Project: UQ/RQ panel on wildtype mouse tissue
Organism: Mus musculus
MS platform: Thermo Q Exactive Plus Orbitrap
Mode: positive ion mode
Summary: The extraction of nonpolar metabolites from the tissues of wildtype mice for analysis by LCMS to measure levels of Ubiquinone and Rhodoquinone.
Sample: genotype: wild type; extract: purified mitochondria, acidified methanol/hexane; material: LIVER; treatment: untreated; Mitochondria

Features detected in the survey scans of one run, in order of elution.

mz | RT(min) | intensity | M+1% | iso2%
693.598 | 4.47 | 1.8e4 | - | -
938.741 | 4.48 | 3.0e4 | - | -
637.483 | 4.49 | 4.4e4 | - | -
625.588 | 4.49 | 3.2e4 | - | -
879.574 | 4.49 | 1.8e4 | - | -
638.581 | 4.50 | 5.8e4 | 32 | -
865.715 | 4.50 | 4.3e4 | - | -
908.727 | 4.50 | 3.8e4 | - | -
620.537 | 4.50 | 3.7e4 | - | -
679.603 | 4.50 | 3.7e4 | - | -
692.611 | 4.50 | 3.6e4 | - | -
744.451 | 4.50 | 3.1e4 | - | -
781.690 | 4.50 | 2.7e4 | - | -
637.393 | 4.51 | 5.9e4 | - | -
743.435 | 4.51 | 4.7e4 | - | -
827.682 | 4.51 | 4.7e4 | - | -
732.544 | 4.51 | 4.5e4 | - | -
724.640 | 4.51 | 4.5e4 | - | -
887.654 | 4.51 | 4.3e4 | - | -
793.554 | 4.51 | 3.9e4 | - | -
932.674 | 4.51 | 3.5e4 | - | -
779.669 | 4.51 | 2.9e4 | - | -
621.554 | 4.51 | 2.8e4 | - | -
709.636 | 4.51 | 2.5e4 | - | -
718.622 | 4.51 | 2.3e4 | - | -
697.620 | 4.51 | 2.2e4 | - | -
906.738 | 4.51 | 2.0e4 | - | -
810.705 | 4.52 | 5.3e4 | - | -
829.648 | 4.52 | 5.0e4 | - | -
880.735 | 4.52 | 5.0e4 | - | -
907.681 | 4.52 | 4.4e4 | - | -
682.475 | 4.52 | 4.3e4 | - | -
873.640 | 4.52 | 4.0e4 | - | -
848.613 | 4.52 | 3.4e4 | - | -
975.745 | 4.52 | 3.4e4 | - | -
671.475 | 4.52 | 2.9e4 | - | -
627.544 | 4.52 | 2.7e4 | - | -
947.748 | 4.52 | 2.6e4 | - | -
619.429 | 4.52 | 1.7e4 | - | -
635.457 | 4.52 | 1.7e4 | - | -
853.740 | 4.53 | 5.8e4 | - | -
737.533 | 4.53 | 5.7e4 | - | -
876.792 | 4.53 | 5.7e4 | - | -
925.726 | 4.53 | 5.6e4 | - | -
912.726 | 4.53 | 5.5e4 | - | -
927.730 | 4.53 | 5.4e4 | - | -
957.716 | 4.53 | 5.2e4 | - | -
817.463 | 4.53 | 4.7e4 | - | -
931.694 | 4.53 | 4.7e4 | - | -
790.588 | 4.53 | 4.4e4 | - | -
969.748 | 4.53 | 4.4e4 | - | -
972.749 | 4.53 | 4.2e4 | - | -
878.744 | 4.53 | 3.9e4 | - | -
646.547 | 4.53 | 3.9e4 | - | -
671.578 | 4.53 | 3.6e4 | - | -
704.610 | 4.53 | 3.6e4 | - | -
675.585 | 4.53 | 3.6e4 | - | -
974.753 | 4.53 | 3.4e4 | - | -
992.765 | 4.53 | 3.1e4 | - | -
686.439 | 4.53 | 3.0e4 | - | -
669.425 | 4.53 | 2.6e4 | - | -
675.494 | 4.53 | 2.3e4 | - | -
753.510 | 4.53 | 1.9e4 | - | -
740.622 | 4.54 | 5.8e4 | - | -
777.551 | 4.54 | 5.7e4 | - | -
900.787 | 4.54 | 5.6e4 | - | -
935.716 | 4.54 | 5.5e4 | - | -
962.797 | 4.54 | 4.5e4 | - | -
875.784 | 4.54 | 4.4e4 | - | -
695.568 | 4.54 | 4.3e4 | - | -
996.797 | 4.54 | 4.2e4 | - | -
848.759 | 4.54 | 3.7e4 | - | -
854.710 | 4.54 | 3.5e4 | - | -
683.434 | 4.54 | 1.7e4 | - | -
708.637 | 4.55 | 5.8e4 | 46 | -
726.592 | 4.55 | 5.5e4 | - | -
828.660 | 4.55 | 5.3e4 | - | -
826.675 | 4.55 | 5.2e4 | - | -
678.594 | 4.55 | 5.1e4 | - | -
682.622 | 4.55 | 5.0e4 | - | -
754.652 | 4.55 | 5.0e4 | - | -
849.599 | 4.55 | 4.9e4 | - | -
775.578 | 4.55 | 4.4e4 | - | -
666.632 | 4.55 | 4.3e4 | - | -
668.625 | 4.55 | 4.1e4 | - | -
741.607 | 4.55 | 4.1e4 | - | -
823.582 | 4.55 | 3.9e4 | - | -
703.593 | 4.55 | 3.8e4 | - | -
948.781 | 4.55 | 3.5e4 | - | -
753.664 | 4.55 | 3.4e4 | - | -
984.747 | 4.55 | 3.1e4 | - | -
992.742 | 4.55 | 3.0e4 | - | -
965.705 | 4.55 | 3.0e4 | - | -
930.713 | 4.55 | 2.9e4 | - | -
851.761 | 4.55 | 2.9e4 | - | -
693.615 | 4.55 | 2.8e4 | - | -
981.780 | 4.55 | 2.7e4 | - | -
737.659 | 4.55 | 2.5e4 | - | -
821.710 | 4.55 | 2.3e4 | - | -
986.745 | 4.55 | 2.3e4 | - | -
985.734 | 4.55 | 2.1e4 | - | -
697.568 | 4.55 | 2.0e4 | - | -
734.658 | 4.55 | 1.8e4 | - | -
670.545 | 4.56 | 5.5e4 | - | -
742.616 | 4.56 | 5.2e4 | - | -
622.577 | 4.56 | 4.8e4 | - | -
648.581 | 4.56 | 4.5e4 | - | -
978.790 | 4.56 | 3.8e4 | 60 | -
606.555 | 4.56 | 3.7e4 | - | -
638.661 | 4.56 | 3.1e4 | - | -
904.722 | 4.56 | 2.9e4 | - | -
653.619 | 4.56 | 2.5e4 | - | -
725.649 | 4.56 | 1.8e4 | - | -
732.637 | 4.57 | 3.4e4 | - | -
723.493 | 4.57 | 2.9e4 | - | -
723.655 | 4.57 | 2.6e4 | - | -
956.876 | 4.59 | 4.7e4 | - | -
707.630 | 4.59 | 3.8e4 | - | -
826.681 | 4.59 | 3.4e4 | - | -
756.638 | 4.59 | 3.1e4 | - | -
803.676 | 4.59 | 1.9e4 | - | -
841.684 | 4.60 | 4.4e4 | - | -
843.615 | 4.60 | 3.4e4 | - | -
836.747 | 4.60 | 3.2e4 | - | -
609.493 | 4.60 | 2.1e4 | - | -
617.595 | 4.60 | 1.7e4 | - | -
791.695 | 4.60 | 1.6e4 | - | -
817.581 | 4.61 | 5.8e4 | 66 | -
840.668 | 4.61 | 4.8e4 | - | -
750.668 | 4.61 | 3.6e4 | - | -
783.671 | 4.61 | 2.3e4 | - | -
639.583 | 4.61 | 2.1e4 | - | -
868.739 | 4.62 | 4.5e4 | - | -
630.558 | 4.62 | 4.0e4 | - | -
925.758 | 4.62 | 3.4e4 | - | -
765.684 | 4.62 | 3.1e4 | - | -
876.775 | 4.62 | 1.8e4 | - | -
864.740 | 4.63 | 5.8e4 | - | -
688.622 | 4.63 | 5.6e4 | 58 | -
734.552 | 4.63 | 4.9e4 | - | -
657.488 | 4.63 | 3.0e4 | - | -
869.697 | 4.64 | 5.8e4 | - | -
811.597 | 4.64 | 4.9e4 | - | -
613.620 | 4.64 | 4.8e4 | - | -
621.974 | 4.64 | 4.6e4 | - | -
859.692 | 4.64 | 4.4e4 | - | -
910.702 | 4.64 | 4.2e4 | - | -
721.641 | 4.64 | 3.7e4 | - | -
658.495 | 4.64 | 3.5e4 | - | -
632.471 | 4.64 | 3.3e4 | - | -
863.615 | 4.65 | 5.4e4 | - | -
743.628 | 4.65 | 4.9e4 | - | -
926.793 | 4.65 | 4.1e4 | - | -
616.588 | 4.65 | 3.9e4 | - | -
944.739 | 4.65 | 3.8e4 | - | -
928.758 | 4.65 | 3.7e4 | - | -
890.748 | 4.65 | 3.6e4 | - | -
671.580 | 4.65 | 3.0e4 | - | -
795.694 | 4.65 | 3.0e4 | - | -
741.621 | 4.65 | 2.9e4 | - | -
646.598 | 4.65 | 2.5e4 | - | -
856.703 | 4.65 | 2.5e4 | - | -
614.474 | 4.65 | 2.3e4 | - | -
746.664 | 4.66 | 4.2e4 | - | -
805.568 | 4.66 | 4.2e4 | - | -
818.589 | 4.66 | 2.6e4 | - | -
783.662 | 4.66 | 2.1e4 | - | -
725.497 | 4.67 | 5.5e4 | - | -
951.718 | 4.67 | 2.3e4 | - | -
749.525 | 4.67 | 2.3e4 | - | -
811.350 | 4.68 | 5.7e4 | 57 | -
836.715 | 4.68 | 5.3e4 | 61 | -
712.530 | 4.68 | 3.1e4 | - | -
946.754 | 4.68 | 2.8e4 | - | -
694.492 | 4.69 | 5.7e4 | - | -
768.550 | 4.69 | 5.0e4 | - | -
923.736 | 4.69 | 4.4e4 | - | -
663.955 | 4.69 | 4.4e4 | - | -
817.464 | 4.69 | 3.1e4 | - | -
781.566 | 4.69 | 2.6e4 | - | -
798.496 | 4.69 | 2.5e4 | - | -
757.348 | 4.69 | 2.4e4 | - | -
651.548 | 4.69 | 2.2e4 | - | -
681.287 | 4.70 | 4.4e4 | - | -
606.579 | 4.70 | 3.8e4 | - | -
765.378 | 4.70 | 3.8e4 | - | -
832.538 | 4.70 | 3.7e4 | - | -
670.411 | 4.70 | 3.7e4 | - | -
857.331 | 4.70 | 3.6e4 | - | -
716.545 | 4.70 | 3.0e4 | - | -
809.559 | 4.70 | 2.9e4 | - | -
607.591 | 4.70 | 2.0e4 | - | -
729.417 | 4.71 | 5.7e4 | - | -
633.416 | 4.71 | 4.7e4 | - | -
855.332 | 4.71 | 4.2e4 | - | -
713.426 | 4.71 | 4.1e4 | - | -
850.377 | 4.71 | 3.8e4 | 70 | 96
702.615 | 4.71 | 3.8e4 | 64 | -
756.347 | 4.71 | 2.9e4 | - | -
945.727 | 4.71 | 2.5e4 | - | -
699.403 | 4.71 | 1.8e4 | - | -
780.555 | 4.72 | 5.5e4 | - | -
841.508 | 4.72 | 5.2e4 | - | -
883.665 | 4.72 | 5.2e4 | - | -
809.580 | 4.72 | 4.1e4 | - | -
808.570 | 4.72 | 3.3e4 | - | -
843.671 | 4.72 | 3.3e4 | - | -
735.531 | 4.72 | 2.8e4 | - | -
862.606 | 4.73 | 5.6e4 | - | -
845.618 | 4.73 | 4.8e4 | - | -
604.527 | 4.73 | 4.0e4 | - | -
938.760 | 4.73 | 3.8e4 | - | -
846.607 | 4.73 | 3.1e4 | - | -
656.529 | 4.73 | 2.1e4 | - | -
606.586 | 4.73 | 2.1e4 | - | -
601.474 | 4.73 | 2.0e4 | - | -
605.521 | 4.74 | 4.5e4 | - | -
863.621 | 4.74 | 3.5e4 | - | -
679.461 | 4.75 | 4.7e4 | - | -
778.703 | 4.75 | 4.2e4 | - | -
926.767 | 4.75 | 3.7e4 | - | -
799.677 | 4.75 | 3.2e4 | - | -
955.781 | 4.75 | 3.0e4 | - | -
706.640 | 4.75 | 2.4e4 | - | -
924.272 | 4.75 | 2.0e4 | - | -
761.202 | 4.75 | 1.9e4 | - | -
890.754 | 4.75 | 1.8e4 | - | -
883.688 | 4.76 | 4.9e4 | - | -
722.658 | 4.76 | 4.4e4 | - | -
785.666 | 4.76 | 4.0e4 | - | -
927.745 | 4.76 | 3.8e4 | - | -
650.618 | 4.76 | 3.8e4 | - | -
614.482 | 4.76 | 3.2e4 | - | -
780.704 | 4.76 | 3.1e4 | - | -
720.659 | 4.76 | 3.0e4 | - | -
852.735 | 4.76 | 2.5e4 | - | -
769.660 | 4.76 | 2.5e4 | - | -
678.625 | 4.76 | 2.5e4 | 66 | -
853.721 | 4.76 | 2.4e4 | - | -
701.532 | 4.76 | 2.1e4 | - | -
687.564 | 4.76 | 1.8e4 | - | -
714.605 | 4.76 | 1.8e4 | - | -
821.724 | 4.76 | 1.7e4 | - | -
952.775 | 4.77 | 4.8e4 | 83 | -
644.496 | 4.77 | 4.7e4 | - | -
692.645 | 4.77 | 4.7e4 | - | -
699.598 | 4.77 | 4.4e4 | - | -
789.621 | 4.77 | 4.3e4 | - | -
850.755 | 4.77 | 4.3e4 | 45 | -
898.756 | 4.77 | 4.2e4 | - | -
750.669 | 4.77 | 4.2e4 | - | -
716.639 | 4.77 | 4.1e4 | 51 | -
858.688 | 4.77 | 3.6e4 | - | -
771.675 | 4.77 | 3.5e4 | - | -
801.627 | 4.77 | 3.3e4 | - | -
702.535 | 4.77 | 3.1e4 | - | -
807.571 | 4.77 | 3.0e4 | - | -
755.653 | 4.77 | 2.8e4 | - | -
658.507 | 4.77 | 2.6e4 | - | -
812.510 | 4.77 | 2.2e4 | - | -
974.754 | 4.77 | 2.2e4 | - | -
957.729 | 4.78 | 5.1e4 | 79 | 61
810.574 | 4.78 | 5.0e4 | - | -
917.709 | 4.78 | 5.0e4 | - | -
730.575 | 4.78 | 4.8e4 | - | -
923.756 | 4.78 | 4.6e4 | 80 | -
623.990 | 4.78 | 3.9e4 | 82 | -
969.733 | 4.78 | 3.5e4 | - | -
660.490 | 4.78 | 3.3e4 | - | -
754.637 | 4.78 | 3.3e4 | - | -
944.733 | 4.78 | 3.2e4 | 95 | -
659.492 | 4.78 | 3.1e4 | - | -
872.733 | 4.78 | 3.0e4 | - | -
652.618 | 4.78 | 2.9e4 | - | -
887.710 | 4.78 | 2.9e4 | - | -
817.446 | 4.78 | 2.8e4 | - | -
797.676 | 4.78 | 2.7e4 | - | -
752.654 | 4.78 | 2.6e4 | - | -
705.508 | 4.78 | 2.5e4 | - | -
985.754 | 4.78 | 2.4e4 | - | -
874.760 | 4.78 | 2.4e4 | - | -
888.755 | 4.78 | 2.2e4 | - | -
987.760 | 4.78 | 2.2e4 | - | -
961.744 | 4.78 | 2.2e4 | - | -
746.561 | 4.78 | 2.2e4 | - | -
779.692 | 4.78 | 2.0e4 | - | -
817.692 | 4.78 | 1.9e4 | - | -
701.609 | 4.78 | 1.9e4 | - | -
707.489 | 4.78 | 1.7e4 | - | -
767.532 | 4.78 | 1.6e4 | - | -
917.700 | 4.79 | 5.8e4 | 90 | -
915.714 | 4.79 | 5.5e4 | - | -
885.708 | 4.79 | 5.5e4 | - | -
729.575 | 4.79 | 5.4e4 | - | -
689.524 | 4.79 | 5.1e4 | - | -
912.721 | 4.79 | 4.9e4 | - | -
910.721 | 4.79 | 4.8e4 | - | -
703.545 | 4.79 | 4.6e4 | - | -
843.700 | 4.79 | 4.5e4 | - | -
855.693 | 4.79 | 4.0e4 | 75 | 83
931.688 | 4.79 | 3.8e4 | - | -
685.571 | 4.79 | 3.8e4 | - | -
770.664 | 4.79 | 3.7e4 | - | -
939.739 | 4.79 | 3.7e4 | - | -
929.739 | 4.79 | 3.5e4 | 71 | -
886.726 | 4.79 | 3.3e4 | - | -
889.664 | 4.79 | 3.1e4 | - | -
808.732 | 4.79 | 3.0e4 | - | -
903.748 | 4.79 | 2.8e4 | - | -
686.557 | 4.79 | 2.7e4 | - | -
636.996 | 4.79 | 2.7e4 | - | -
914.752 | 4.79 | 2.6e4 | - | -
724.616 | 4.79 | 2.6e4 | - | -
826.690 | 4.79 | 2.4e4 | - | -
693.662 | 4.79 | 2.4e4 | - | -
989.726 | 4.79 | 1.9e4 | - | -
879.764 | 4.79 | 1.9e4 | - | -
725.605 | 4.79 | 1.8e4 | - | -
768.672 | 4.79 | 1.7e4 | - | -
818.468 | 4.79 | 1.6e4 | - | -
677.468 | 4.80 | 5.6e4 | - | -
698.600 | 4.80 | 4.3e4 | - | -
775.576 | 4.80 | 4.2e4 | - | -
967.757 | 4.80 | 3.2e4 | - | -
605.598 | 4.80 | 2.9e4 | - | -
864.759 | 4.80 | 2.8e4 | - | -
688.633 | 4.80 | 2.5e4 | - | -
753.642 | 4.80 | 2.2e4 | - | -
682.620 | 4.80 | 2.2e4 | - | -
806.726 | 4.81 | 5.2e4 | - | -
621.433 | 4.81 | 3.3e4 | - | -
706.515 | 4.81 | 2.0e4 | - | -
875.660 | 4.81 | 1.8e4 | - | -
964.820 | 4.81 | 1.7e4 | - | -
920.713 | 4.82 | 4.7e4 | - | -
679.478 | 4.82 | 3.9e4 | - | -
644.592 | 4.82 | 3.7e4 | 39 | -
635.455 | 4.82 | 2.4e4 | - | -
619.528 | 4.82 | 2.4e4 | - | -
723.660 | 4.82 | 2.1e4 | - | -
715.630 | 4.82 | 2.1e4 | - | -
696.643 | 4.82 | 2.0e4 | - | -
774.577 | 4.82 | 1.9e4 | - | -
832.720 | 4.82 | 1.9e4 | - | -
714.630 | 4.82 | 1.9e4 | - | -
714.496 | 4.83 | 5.4e4 | - | -
712.494 | 4.83 | 4.9e4 | - | -
744.581 | 4.83 | 4.3e4 | - | -
715.488 | 4.83 | 3.1e4 | - | -
860.691 | 4.83 | 2.8e4 | - | -
617.582 | 4.83 | 2.6e4 | - | -
807.562 | 4.83 | 2.1e4 | - | -
690.524 | 4.83 | 2.0e4 | 68 | -
680.612 | 4.83 | 2.0e4 | - | -
672.629 | 4.84 | 5.4e4 | 58 | -
743.578 | 4.84 | 5.3e4 | - | -
738.641 | 4.84 | 4.3e4 | 72 | 83
847.619 | 4.84 | 4.1e4 | - | -
651.544 | 4.84 | 3.2e4 | - | -
739.629 | 4.84 | 2.9e4 | - | -
908.698 | 4.84 | 2.6e4 | - | -
865.625 | 4.84 | 2.2e4 | - | -
665.635 | 4.84 | 2.0e4 | - | -
818.707 | 4.84 | 1.9e4 | - | -
772.457 | 4.84 | 1.8e4 | - | -
649.444 | 4.84 | 1.8e4 | - | -
771.453 | 4.84 | 1.8e4 | - | -
614.623 | 4.86 | 5.1e4 | - | -
785.568 | 4.86 | 4.8e4 | - | -
773.441 | 4.86 | 4.1e4 | - | -
717.554 | 4.86 | 3.7e4 | 45 | -
713.621 | 4.86 | 3.3e4 | - | -
766.665 | 4.86 | 3.1e4 | - | -
782.565 | 4.86 | 3.1e4 | - | -
816.667 | 4.86 | 2.1e4 | - | -
724.508 | 4.86 | 2.0e4 | - | -
906.705 | 4.86 | 2.0e4 | - | -
731.673 | 4.87 | 2.4e4 | - | -
838.557 | 4.87 | 2.3e4 | - | -
664.642 | 4.87 | 2.3e4 | - | -
804.700 | 4.88 | 3.8e4 | - | -
777.584 | 4.88 | 1.8e4 | - | -
762.696 | 4.89 | 3.8e4 | 63 | -
712.612 | 4.89 | 3.3e4 | - | -
936.742 | 4.89 | 2.5e4 | - | -
738.519 | 4.90 | 3.5e4 | - | -
621.450 | 4.90 | 3.3e4 | - | -
808.563 | 4.90 | 2.1e4 | - | -
811.591 | 4.91 | 2.9e4 | - | -
637.640 | 4.91 | 2.7e4 | - | -
833.605 | 4.91 | 2.4e4 | - | -
733.552 | 4.91 | 1.7e4 | - | -
607.527 | 4.92 | 5.2e4 | - | -
960.752 | 4.92 | 2.5e4 | - | -
665.571 | 4.92 | 2.2e4 | - | -
667.654 | 4.92 | 1.9e4 | - | -
946.753 | 4.92 | 1.8e4 | - | -
686.639 | 4.93 | 5.6e4 | - | -
925.720 | 4.94 | 3.2e4 | - | -
820.744 | 4.94 | 2.8e4 | - | -
